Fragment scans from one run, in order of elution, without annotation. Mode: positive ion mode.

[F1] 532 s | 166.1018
[166.0986] 100
[124.0878] 34
[125.0840] 6
[107.0490] 4
[150.0640] 4
[148.0883] 2

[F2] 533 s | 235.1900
[86.0962] 100
[129.0681] 20
[191.1239] 19
[178.0612] 16
[195.1079] 15
[175.1221] 9

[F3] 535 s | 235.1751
[86.0954] 100
[169.0403] 26
[196.1069] 20

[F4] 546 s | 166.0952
[166.0978] 100
[124.0846] 21
[148.0831] 5

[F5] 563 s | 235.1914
[86.0977] 100
[168.0351] 34

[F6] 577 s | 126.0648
[125.0897] 100
[126.0675] 45
[126.0948] 4
[125.9043] 3
[126.1630] 2

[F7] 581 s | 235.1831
[235.1818] 100
[86.0982] 14
[104.0102] 2
[148.0029] 2
[192.1010] 2
[191.0112] 2
[87.0960] 2
[123.0260] 2
[217.1160] 1
[135.0559] 1

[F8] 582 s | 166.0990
[166.0977] 100
[124.0868] 17
[125.0918] 5
[123.0873] 4
[150.0792] 3
[148.0845] 3
[151.0186] 3

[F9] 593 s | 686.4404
[686.4374] 100
[683.4414] 4
[141.0774] 2
[233.1693] 2
[684.3373] 2
[438.8631] 2
[666.4801] 1
[124.0894] 1
[281.1334] 1
[518.9321] 1

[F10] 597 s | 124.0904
[107.0574] 100

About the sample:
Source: Homo sapiens
Acquired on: maXis
Preparation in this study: Skin swabs extracted and analysed by untargeted LC-MS/MS on a maXis QTOF instrument.
Clinical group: psoriasis
Material: skin swab
Dataset: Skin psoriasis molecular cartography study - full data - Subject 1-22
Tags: Skin, Psoriasis
Repository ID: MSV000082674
